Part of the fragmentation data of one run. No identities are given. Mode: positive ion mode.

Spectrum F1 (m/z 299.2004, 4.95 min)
81.0704 487,
95.0859 250,
123.0806 516,
147.0803 999,
159.0804 276,
173.0961 266,
211.1116 342,
213.1273 319,
239.1430 532,
257.1532 323

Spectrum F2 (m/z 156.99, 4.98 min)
74.9381 303,
78.9975 44,
92.9484 103,
97.0080 139,
106.9922 297,
110.0715 25,
113.9639 23,
115.9643 999,
125.0026 474,
133.9746 241

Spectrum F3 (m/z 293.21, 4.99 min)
67.0548 277,
71.0861 236,
81.0704 317,
93.0704 226,
95.0494 438,
95.0858 414,
119.0856 236,
137.0962 258,
151.1116 999,
293.2110 868

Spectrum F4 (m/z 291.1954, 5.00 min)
57.0706 736,
71.0861 999,
81.0703 569,
85.0653 696,
93.0704 663,
99.0807 867,
107.0494 526,
107.0859 522,
135.0804 589,
291.1956 711

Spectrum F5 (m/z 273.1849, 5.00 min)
83.0860 196,
147.0802 350,
161.0960 453,
173.0960 238,
185.0960 454,
187.1116 999,
199.1120 212,
215.1427 165,
255.1737 306,
273.1867 286

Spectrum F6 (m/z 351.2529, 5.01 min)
93.0702 785,
95.0858 589,
107.0859 572,
119.0858 727,
121.1013 535,
133.1011 872,
135.1168 624,
147.1166 843,
161.1321 740,
259.2056 999

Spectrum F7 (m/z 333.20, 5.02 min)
53.0329 18,
55.0550 24,
81.0704 44,
93.0699 31,
95.0858 27,
121.1016 37,
159.1163 29,
333.2036 999

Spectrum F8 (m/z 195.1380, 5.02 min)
67.0548 586,
79.0547 350,
81.0340 447,
81.0704 999,
93.0703 665,
95.0858 455,
107.0858 282,
133.1012 306,
135.1168 508,
159.1167 266

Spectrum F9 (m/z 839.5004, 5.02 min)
518.2955 408,
519.2986 70,
573.3374 95,
601.3318 127,
632.3743 209,
645.3956 116,
712.4390 76,
811.5049 242,
812.5110 78,
839.5001 999

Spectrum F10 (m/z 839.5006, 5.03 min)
518.2949 689,
519.2976 255,
573.3366 139,
601.3318 169,
632.3749 278,
633.3771 167,
645.3935 140,
811.5065 253,
812.5085 222,
839.4998 999

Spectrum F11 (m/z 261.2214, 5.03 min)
81.0704 322,
93.0702 168,
95.0859 315,
109.1014 124,
121.1013 999,
135.1168 109,
173.1324 122,
187.1480 122,
243.2106 532,
261.2212 455

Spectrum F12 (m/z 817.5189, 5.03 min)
100.1124 999,
101.1156 38,
128.1070 43,
129.0660 25,
156.1019 26,
256.1653 120,
308.1965 107,
336.1913 67,
407.2654 112,
435.2568 41

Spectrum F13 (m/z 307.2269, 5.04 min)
55.9350 54,
81.0704 83,
84.0812 58,
93.0703 75,
95.0858 85,
109.1015 91,
121.1014 999,
122.1046 57,
243.2108 135,
261.2210 206

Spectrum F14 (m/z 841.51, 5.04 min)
518.2955 421,
519.2983 684,
574.3397 160,
602.3344 192,
633.3777 349,
646.3977 173,
713.4391 164,
812.5085 422,
813.5120 196,
841.5058 999

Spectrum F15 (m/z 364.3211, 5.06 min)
88.0761 77,
91.0546 999,
92.0579 52,
102.0917 45,
118.0865 51,
242.2478 140,
256.2633 558,
257.2663 50,
272.2582 320,
364.3208 283

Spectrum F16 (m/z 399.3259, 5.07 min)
81.0704 302,
95.0859 426,
107.0858 340,
119.0857 218,
121.1012 359,
133.1011 208,
149.1324 999,
161.1324 393,
163.1480 297,
175.1481 294

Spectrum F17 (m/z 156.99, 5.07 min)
63.9808 24,
74.9381 295,
78.9975 47,
92.9485 115,
97.0079 119,
106.9922 273,
110.0714 22,
115.9642 999,
125.0026 442,
133.9746 238

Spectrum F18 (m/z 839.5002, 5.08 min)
518.2944 389,
519.3000 86,
573.3377 115,
601.3298 143,
632.3745 179,
645.3966 131,
712.4384 82,
811.5068 254,
812.5091 101,
839.4995 999

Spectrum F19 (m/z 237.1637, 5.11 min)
57.0706 124,
95.0859 72,
155.0855 96,
181.1011 999,
182.1046 118,
195.1167 999,
196.1201 148,
208.1244 79,
209.1324 110,
237.1636 356

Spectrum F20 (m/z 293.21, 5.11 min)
69.0704 225,
81.0703 236,
95.0858 223,
105.0700 250,
133.1011 310,
145.1011 186,
147.1167 234,
151.1116 232,
275.2002 476,
293.2107 999

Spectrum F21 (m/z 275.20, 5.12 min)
81.0703 394,
93.0702 372,
105.0701 467,
107.0857 350,
119.0857 401,
131.0855 331,
133.1012 473,
145.1011 337,
147.1167 530,
275.2005 999

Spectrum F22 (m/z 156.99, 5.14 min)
74.9380 293,
78.9975 44,
92.9484 103,
97.0079 110,
106.9922 260,
110.0713 23,
115.9642 999,
125.0025 391,
133.9745 220,
142.0776 36

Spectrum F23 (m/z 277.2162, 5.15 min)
67.0548 458,
79.0547 442,
81.0703 559,
93.0702 999,
95.0859 461,
107.0857 615,
121.1012 519,
135.1167 540,
149.1324 323,
277.2160 354

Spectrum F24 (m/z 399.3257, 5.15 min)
81.0702 624,
85.0652 612,
95.0859 774,
107.0858 737,
109.1013 805,
119.0856 589,
121.1013 715,
135.1167 966,
147.1167 999,
161.1322 871

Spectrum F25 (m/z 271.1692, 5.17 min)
95.0859 141,
131.0855 257,
145.1011 66,
155.0854 228,
159.1167 77,
169.1010 94,
171.1167 421,
225.1636 999,
226.1669 157,
271.1691 86

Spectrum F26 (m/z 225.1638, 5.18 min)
95.0859 209,
131.0856 999,
143.0855 202,
145.1011 143,
155.0854 697,
157.1012 86,
169.1011 409,
183.1168 300,
197.1323 90,
225.1637 882

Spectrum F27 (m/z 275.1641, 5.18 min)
55.0549 372,
81.0703 182,
95.0859 256,
137.0596 283,
163.0752 864,
175.0752 282,
177.0909 999,
191.0702 470,
205.0859 188,
275.1641 411

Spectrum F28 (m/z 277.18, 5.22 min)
67.0548 167,
79.0547 205,
81.0703 294,
93.0702 405,
95.0859 194,
107.0858 256,
121.1012 315,
135.1168 306,
137.0596 999,
149.1323 124

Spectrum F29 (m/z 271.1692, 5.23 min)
95.0858 135,
131.0854 256,
145.1011 65,
147.0803 67,
155.0853 221,
159.1165 78,
169.1009 95,
171.1166 407,
225.1635 999,
226.1669 151

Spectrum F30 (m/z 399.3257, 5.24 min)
81.0703 307,
95.0858 409,
107.0857 385,
109.1014 270,
121.1012 386,
135.1168 279,
149.1323 999,
161.1322 411,
163.1481 275,
175.1480 288

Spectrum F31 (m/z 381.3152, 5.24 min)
81.0704 644,
95.0859 999,
107.0858 766,
109.1014 708,
119.0857 613,
121.1013 859,
133.1013 650,
147.1169 677,
149.1324 923,
161.1324 923

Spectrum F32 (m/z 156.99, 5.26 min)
74.9380 298,
78.9975 40,
92.9484 98,
97.0079 102,
106.9922 231,
110.0716 24,
115.9642 999,
125.0026 343,
133.9746 237

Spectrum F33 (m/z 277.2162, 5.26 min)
67.0548 255,
69.0704 169,
79.0547 575,
81.0703 362,
93.0702 999,
95.0858 331,
107.0857 653,
121.1013 666,
135.1168 682,
149.1324 282

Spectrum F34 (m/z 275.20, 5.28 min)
67.0548 373,
81.0704 480,
91.0546 571,
93.0702 539,
95.0859 490,
105.0701 861,
119.0857 826,
133.1010 823,
147.1167 686,
275.2004 999

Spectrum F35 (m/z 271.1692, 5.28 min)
95.0859 165,
131.0856 250,
147.0806 70,
155.0854 239,
157.1008 84,
169.1011 101,
171.1168 397,
225.1637 999,
226.1672 140,
271.1697 73

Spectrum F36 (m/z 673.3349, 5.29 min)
138.0635 22,
323.1609 75,
339.1583 27,
341.1721 999,
342.1757 140,
355.1505 135,
405.1705 21,
628.2961 25

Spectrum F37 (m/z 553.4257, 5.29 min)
67.0549 555,
81.0704 719,
93.0702 497,
95.0860 999,
109.1013 469,
119.0858 490,
145.1013 534,
157.1010 515,
159.1171 511,
171.1169 484

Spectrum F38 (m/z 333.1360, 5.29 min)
131.0004 333,
169.0157 341,
174.9899 832,
177.0207 329,
185.0108 527,
189.0057 999,
199.0262 436,
203.0211 305,
215.0203 309,
315.1627 919

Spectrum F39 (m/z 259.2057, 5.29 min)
105.0702 438,
119.0858 345,
131.0856 429,
133.1012 535,
145.1012 411,
147.1168 359,
159.1168 999,
173.1325 647,
185.1323 413,
259.2056 427

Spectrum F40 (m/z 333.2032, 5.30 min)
131.0002 304,
140.9839 251,
169.0159 330,
174.9900 748,
177.0211 246,
185.0107 498,
189.0056 999,
199.0262 356,
203.0211 341,
315.1628 820

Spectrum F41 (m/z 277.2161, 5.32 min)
67.0548 278,
69.0705 168,
79.0547 557,
81.0703 326,
93.0702 999,
95.0858 322,
107.0857 637,
121.1012 641,
135.1167 722,
149.1323 269

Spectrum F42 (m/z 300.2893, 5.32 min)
57.0705 160,
58.0658 328,
69.0703 35,
71.0861 111,
85.1017 71,
95.0858 30,
104.0708 601,
259.2057 34,
282.2798 45,
300.2894 999

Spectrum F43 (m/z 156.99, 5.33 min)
74.9380 298,
78.9975 30,
92.9484 103,
97.0079 87,
106.9921 206,
110.0713 21,
115.9642 999,
125.0025 310,
133.9745 236

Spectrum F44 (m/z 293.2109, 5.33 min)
57.0706 83,
67.0548 90,
81.0703 140,
85.1015 115,
95.0494 110,
95.0858 112,
107.0856 78,
151.1116 102,
165.1272 159,
293.2107 999

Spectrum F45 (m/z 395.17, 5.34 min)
57.0705 28,
85.0652 28,
95.0859 26,
98.0967 999,
99.1000 47,
182.1537 189,
311.1167 521,
312.1200 77,
395.1732 26

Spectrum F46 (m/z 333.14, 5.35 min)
131.0000 366,
140.9844 259,
169.0156 304,
174.9900 635,
177.0206 257,
185.0105 439,
189.0054 999,
199.0263 299,
203.0208 256,
315.1630 521

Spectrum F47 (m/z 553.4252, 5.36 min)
67.0548 579,
81.0704 635,
95.0859 999,
107.0859 601,
109.1015 500,
119.0858 604,
133.1011 508,
157.1013 547,
159.1169 651,
171.1168 594

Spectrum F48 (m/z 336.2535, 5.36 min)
192.1019 999,
193.1058 96,
336.2534 904

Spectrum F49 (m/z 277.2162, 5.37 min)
67.0548 260,
69.0705 187,
79.0548 512,
81.0704 384,
93.0703 999,
95.0859 262,
107.0858 667,
121.1013 632,
135.1168 701,
149.1325 237

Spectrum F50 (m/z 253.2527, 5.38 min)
57.0706 726,
67.0549 258,
69.0705 143,
71.0861 999,
81.0704 549,
85.1016 244,
95.0859 541,
109.1014 224,
123.1172 149,
141.1274 143

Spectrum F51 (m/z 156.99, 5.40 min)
74.9380 315,
78.9975 29,
92.9484 105,
97.0079 78,
106.9922 192,
110.0714 21,
115.9642 999,
125.0026 287,
133.9746 231

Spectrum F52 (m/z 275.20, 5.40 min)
81.0704 349,
91.0547 484,
93.0703 272,
95.0860 355,
105.0702 738,
119.0856 550,
131.0857 322,
133.1012 934,
147.1167 562,
275.2005 999

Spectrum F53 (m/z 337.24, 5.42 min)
69.0707 24,
81.0703 27,
83.0863 22,
93.0703 25,
95.0857 31,
109.1013 21,
133.1011 24,
181.0841 140,
192.1018 999,
193.1054 175

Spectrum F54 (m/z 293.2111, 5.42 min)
55.0549 127,
67.0548 140,
81.0704 196,
93.0702 133,
95.0495 144,
95.0859 139,
107.0857 237,
133.1012 114,
275.2002 128,
293.2108 999

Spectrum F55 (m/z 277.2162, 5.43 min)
67.0548 315,
69.0705 189,
79.0547 538,
81.0703 375,
93.0702 999,
95.0859 319,
107.0857 690,
121.1013 649,
135.1168 708,
149.1324 287

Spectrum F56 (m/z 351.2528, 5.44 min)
67.0548 454,
71.0861 999,
79.0547 490,
81.0703 697,
93.0702 719,
95.0858 550,
99.0807 506,
107.0856 417,
135.1168 416,
179.1428 644

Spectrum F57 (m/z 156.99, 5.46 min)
74.9380 308,
78.9975 28,
92.9484 98,
97.0079 83,
106.9922 182,
110.0714 21,
115.9642 999,
125.0025 300,
133.9746 226

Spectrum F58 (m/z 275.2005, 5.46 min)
81.0703 498,
91.0545 576,
93.0702 327,
95.0859 353,
105.0701 881,
119.0856 790,
133.1011 959,
145.1012 374,
147.1167 818,
275.2002 999

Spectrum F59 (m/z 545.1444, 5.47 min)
427.0810 296,
429.1003 227,
441.0979 148,
445.0916 320,
456.0840 215,
459.1070 999,
460.1114 278,
470.0993 206,
471.1071 453,
487.1020 575

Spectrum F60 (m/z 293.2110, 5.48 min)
67.0548 694,
81.0702 999,
93.0702 595,
95.0859 827,
107.0856 712,
109.1013 564,
111.0443 579,
137.0959 584,
219.1739 743,
293.2103 712

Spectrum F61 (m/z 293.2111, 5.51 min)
55.0185 991,
55.0549 722,
67.0548 608,
69.0704 512,
81.0703 792,
93.0703 610,
95.0495 723,
95.0859 722,
125.0961 999,
151.1116 593

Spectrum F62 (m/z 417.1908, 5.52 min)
105.0701 181,
133.0647 151,
137.0597 86,
150.0674 88,
165.0909 237,
193.0858 999,
194.0906 102,
195.0654 49,
195.1010 48,
224.1042 66

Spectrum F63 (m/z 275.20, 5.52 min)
81.0704 630,
91.0546 536,
93.0702 452,
95.0858 468,
105.0701 865,
119.0857 881,
133.1012 999,
145.1012 439,
147.1167 622,
275.2005 982

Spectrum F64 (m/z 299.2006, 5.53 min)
83.0860 143,
173.0959 558,
185.0960 180,
187.1116 457,
199.1117 400,
201.1272 217,
211.1116 550,
213.1273 999,
225.1270 239,
281.1895 239

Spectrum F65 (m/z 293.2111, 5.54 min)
55.0186 722,
55.0549 655,
67.0548 619,
81.0703 690,
93.0702 550,
95.0495 830,
107.0857 569,
125.0961 999,
149.0960 721,
151.1118 601

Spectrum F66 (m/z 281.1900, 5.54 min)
95.0859 440,
109.1014 425,
173.0961 500,
187.1116 380,
197.0960 310,
199.1116 251,
211.1116 999,
225.1272 674,
239.1428 355,
281.1898 709

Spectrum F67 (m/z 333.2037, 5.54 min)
74.0607 45,
81.0702 55,
95.0855 91,
105.0701 29,
119.0857 31,
131.0853 32,
147.1169 29,
159.1774 30,
189.0056 29,
333.2038 999

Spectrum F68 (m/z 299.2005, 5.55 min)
173.0960 531,
187.1117 446,
199.1116 357,
201.1274 209,
211.1116 512,
212.1151 181,
213.1273 999,
214.1306 323,
225.1272 214,
281.1895 197

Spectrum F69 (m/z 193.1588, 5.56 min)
95.0496 272,
95.0858 274,
107.0858 378,
109.0650 999,
119.0857 301,
123.1169 300,
133.1011 301,
135.1167 523,
175.1480 584,
193.1587 826

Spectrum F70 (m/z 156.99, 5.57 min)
74.9381 306,
78.9975 23,
92.9485 104,
97.0079 68,
106.9922 155,
115.9642 999,
125.0026 237,
133.9746 237

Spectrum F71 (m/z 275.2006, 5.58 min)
81.0703 455,
91.0546 531,
93.0701 477,
105.0701 911,
107.0858 592,
119.0856 874,
133.1011 999,
147.1166 726,
149.0959 741,
275.1999 979

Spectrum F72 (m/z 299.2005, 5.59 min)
159.0802 227,
173.0960 520,
187.1115 427,
197.0965 189,
199.1114 429,
201.1277 228,
211.1116 551,
213.1272 999,
225.1268 242,
281.1906 280

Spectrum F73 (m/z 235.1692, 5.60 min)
57.0705 334,
81.0703 26,
93.0702 24,
95.0855 32,
107.0858 25,
121.1011 22,
123.0438 22,
179.1065 459,
180.1099 49,
235.1691 999

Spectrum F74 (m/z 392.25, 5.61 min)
57.0706 142,
71.0861 133,
81.0704 40,
95.0859 41,
105.0701 45,
133.1012 41,
149.0232 999,
150.0265 128,
187.0754 39,
392.2483 218

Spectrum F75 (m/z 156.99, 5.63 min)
74.9380 310,
78.9974 21,
92.9484 109,
97.0078 57,
106.9921 133,
115.9641 999,
125.0024 220,
133.9745 231

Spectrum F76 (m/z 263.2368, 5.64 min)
67.0548 658,
81.0704 999,
93.0702 239,
95.0859 986,
109.1014 661,
121.1013 247,
123.1170 295,
133.1012 225,
245.2265 235,
263.2367 289

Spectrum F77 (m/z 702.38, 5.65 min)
185.0420 25,
347.0946 73,
421.1310 23,
539.3190 999,
540.3223 538,
541.3255 72,
702.3748 693

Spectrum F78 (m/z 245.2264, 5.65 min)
81.0704 552,
93.0702 451,
95.0859 628,
119.0857 480,
121.1013 634,
133.1011 799,
147.1168 545,
161.1324 899,
175.1482 502,
245.2262 999

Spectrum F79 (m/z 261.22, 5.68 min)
79.0548 455,
81.0704 604,
93.0704 903,
95.0860 582,
107.0859 724,
121.1015 604,
135.1169 543,
145.1013 432,
243.2108 999,
261.2214 631

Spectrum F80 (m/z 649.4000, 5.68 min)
174.9901 273,
179.0367 174,
185.0105 224,
189.0058 683,
199.0260 175,
203.0213 333,
215.0212 206,
225.0421 181,
237.0417 231,
335.1519 999

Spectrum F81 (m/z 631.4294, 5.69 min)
174.9902 31,
185.0108 26,
189.0056 63,
203.0211 25,
317.1786 438,
318.1826 50,
335.1541 59,
335.1895 999,
336.1927 114,
353.2002 138

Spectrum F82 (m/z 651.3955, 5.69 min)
174.9901 242,
176.9852 335,
185.0270 218,
187.0063 264,
189.0059 465,
191.0012 827,
205.0170 236,
253.0529 221,
336.1584 319,
337.1479 999

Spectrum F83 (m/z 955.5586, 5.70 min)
115.0759 340,
163.0763 293,
173.0962 301,
177.0911 470,
185.0964 999,
189.0919 274,
191.1072 314,
199.1118 370,
227.1070 698,
227.1421 377

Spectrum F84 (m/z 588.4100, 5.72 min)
334.2471 8,
390.2378 8,
447.3307 51,
448.3380 11,
474.3406 20,
475.3344 9,
560.4147 136,
561.4175 24,
570.3989 9,
588.4097 999

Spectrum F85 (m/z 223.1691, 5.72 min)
67.0549 339,
79.0548 79,
81.0704 999,
93.0704 102,
95.0860 938,
107.0860 128,
109.1015 288,
121.1014 136,
155.9747 144,
177.9566 111

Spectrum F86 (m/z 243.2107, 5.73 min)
95.0860 198,
121.1014 182,
131.0857 421,
145.1013 318,
147.1169 183,
159.1169 342,
161.1326 264,
173.1326 426,
187.1482 271,
243.2109 999

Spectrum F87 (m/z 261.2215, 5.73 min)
79.0548 464,
81.0704 705,
93.0704 933,
95.0860 539,
107.0859 722,
121.1014 703,
135.1169 622,
149.1325 456,
243.2109 999,
261.2213 725

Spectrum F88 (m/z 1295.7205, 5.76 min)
255.1351 35,
323.1613 57,
341.1719 999,
342.1753 100,
641.3440 78,
659.3546 190,
660.3582 44

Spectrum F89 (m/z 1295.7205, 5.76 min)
255.1351 41,
323.1613 62,
324.1662 22,
341.1719 999,
342.1751 255,
641.3438 65,
642.3471 38,
659.3544 161,
660.3579 95

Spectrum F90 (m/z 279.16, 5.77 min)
55.0550 180,
67.0549 247,
81.0704 291,
95.0859 278,
123.0443 271,
149.0598 267,
163.0754 300,
167.0340 999,
177.0547 322,
261.1486 178

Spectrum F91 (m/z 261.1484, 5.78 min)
55.0550 342,
95.0859 185,
123.0442 425,
149.0597 791,
163.0753 999,
167.0338 252,
177.0546 417,
177.0907 187,
191.0703 167,
261.1491 229

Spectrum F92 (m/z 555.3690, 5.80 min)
67.0549 395,
69.0706 920,
81.0705 527,
95.0861 499,
175.0757 359,
177.0916 363,
273.1487 660,
409.2365 871,
519.3478 999,
537.3586 414

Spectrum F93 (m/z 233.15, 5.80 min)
81.0704 26,
123.0444 217,
137.0599 34,
149.0599 651,
150.0631 53,
163.0755 999,
164.0790 86,
177.0912 149,
191.1067 33,
233.1539 261

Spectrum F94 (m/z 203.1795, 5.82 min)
81.0704 256,
95.0859 478,
105.0702 663,
107.0858 229,
109.1015 471,
119.0857 410,
133.1012 505,
147.1168 999,
161.1324 346,
203.1794 873

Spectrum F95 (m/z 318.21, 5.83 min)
60.0450 95,
69.0704 80,
83.0211 60,
89.1180 51,
118.1021 49,
155.0483 52,
318.2119 999

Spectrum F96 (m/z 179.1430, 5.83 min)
67.0549 812,
79.0547 569,
81.0704 999,
83.0496 343,
91.0546 413,
93.0703 427,
95.0859 864,
97.0651 384,
119.0857 413,
179.1430 779

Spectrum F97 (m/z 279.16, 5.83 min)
55.0550 256,
67.0549 663,
81.0704 925,
95.0859 773,
109.1015 283,
123.0443 304,
149.0598 287,
163.0753 319,
167.0339 999,
177.0547 364

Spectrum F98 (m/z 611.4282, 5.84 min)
317.2090 999,
318.2130 125,
335.2065 575,
336.2085 126,
351.1847 22,
353.2176 139

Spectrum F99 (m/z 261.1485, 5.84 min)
55.0550 396,
81.0704 211,
95.0860 214,
123.0443 425,
149.0598 844,
163.0754 999,
167.0339 218,
177.0547 434,
177.0906 206,
261.1517 205

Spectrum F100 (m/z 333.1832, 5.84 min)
55.9351 666,
56.9170 669,
67.0546 887,
68.0988 678,
81.0704 788,
105.0697 776,
205.0866 785,
224.1483 999

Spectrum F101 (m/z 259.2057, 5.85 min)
105.0702 446,
117.0702 241,
131.0856 244,
143.0855 235,
145.1012 263,
147.1168 308,
157.1012 223,
161.1324 353,
189.1274 999,
259.2058 488

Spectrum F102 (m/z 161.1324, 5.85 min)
67.0549 84,
79.0547 146,
81.0704 115,
91.0546 245,
93.0703 104,
105.0702 315,
119.0857 304,
119.9573 137,
133.1012 244,
161.1324 999

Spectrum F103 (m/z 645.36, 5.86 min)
174.9900 235,
185.0108 238,
189.0056 527,
203.0211 233,
237.0783 564,
253.0728 249,
255.0889 377,
333.1730 361,
351.1466 999,
351.1853 530

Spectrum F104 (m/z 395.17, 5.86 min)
98.0968 999,
99.0998 37,
159.0111 32,
182.1537 183,
187.0064 25,
191.0007 52,
257.0848 29,
311.1170 507,
312.1202 66,
335.2063 54

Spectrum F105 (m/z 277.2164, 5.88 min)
67.0549 270,
71.0861 183,
79.0548 470,
81.0704 454,
93.0703 999,
95.0859 340,
107.0859 576,
121.1014 433,
135.1169 500,
149.1324 200

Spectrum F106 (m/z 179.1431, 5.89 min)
67.0549 877,
79.0547 553,
81.0704 999,
83.0496 404,
91.0546 500,
93.0703 507,
95.0860 959,
119.0857 462,
155.9747 483,
179.1431 829

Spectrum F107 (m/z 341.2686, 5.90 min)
55.0549 411,
57.0706 433,
67.0548 380,
69.0704 999,
71.0861 319,
81.0704 676,
83.0860 840,
95.0859 788,
97.1015 588,
109.1013 476

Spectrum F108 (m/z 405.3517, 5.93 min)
69.0704 542,
81.0703 483,
95.0859 999,
107.0858 867,
109.1014 843,
119.0858 428,
121.1013 639,
159.1168 503,
187.1482 425,
405.3514 654

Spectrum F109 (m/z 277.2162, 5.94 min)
67.0548 701,
69.0704 640,
79.0547 573,
81.0339 607,
81.0703 699,
93.0702 999,
95.0495 530,
95.0858 426,
107.0857 582,
277.2158 437

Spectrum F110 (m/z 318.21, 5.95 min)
60.0449 62,
77.9518 40,
95.0862 62,
205.1208 47,
222.1767 53,
318.2105 999

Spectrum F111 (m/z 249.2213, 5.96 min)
55.0550 483,
67.0549 699,
69.0705 880,
81.0340 999,
81.0704 844,
93.0703 424,
95.0496 753,
95.0860 470,
151.1117 800,
249.2214 506

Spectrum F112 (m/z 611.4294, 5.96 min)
317.2087 999,
318.2133 113,
335.2065 665,
336.2098 150,
353.2170 208,
358.2218 21,
611.4233 22

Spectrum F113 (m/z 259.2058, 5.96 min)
81.0704 321,
105.0702 473,
133.1012 317,
147.1167 374,
157.1010 327,
161.1324 468,
171.1168 323,
185.1324 330,
241.1948 355,
259.2055 999

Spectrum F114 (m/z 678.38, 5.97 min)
347.0940 45,
515.3194 999,
516.3227 431,
517.3255 56,
678.3749 613

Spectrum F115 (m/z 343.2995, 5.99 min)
81.0703 652,
95.0859 999,
107.0857 383,
109.1014 755,
121.1013 515,
123.1169 516,
133.1010 321,
135.1168 495,
137.1324 441,
149.1324 339

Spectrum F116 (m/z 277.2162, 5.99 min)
67.0548 711,
69.0705 560,
79.0547 515,
81.0340 548,
81.0703 790,
93.0703 999,
95.0495 501,
95.0858 545,
107.0858 671,
277.2163 391

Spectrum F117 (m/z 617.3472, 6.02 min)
95.0859 44,
185.0963 24,
225.1643 44,
299.1638 999,
300.1673 122

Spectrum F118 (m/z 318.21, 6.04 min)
60.0450 178,
81.0702 252,
95.0859 390,
107.0855 305,
109.1014 267,
119.0854 197,
147.1167 195,
161.1323 410,
179.1428 521,
318.2110 999

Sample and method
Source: Euphorbiaceae
MS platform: Q-Exactive Plus
Study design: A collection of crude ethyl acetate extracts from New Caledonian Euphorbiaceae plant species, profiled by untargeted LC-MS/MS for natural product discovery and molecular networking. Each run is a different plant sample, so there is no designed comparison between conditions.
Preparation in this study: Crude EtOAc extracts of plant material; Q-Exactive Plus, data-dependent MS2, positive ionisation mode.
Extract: ethyl acetate
Setting: New Caledonia
Material: plant crude extract
Method: Q-Exactive Plus, ddMS2, positive mode
Data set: New Caledonian Euphorbiaceae part1
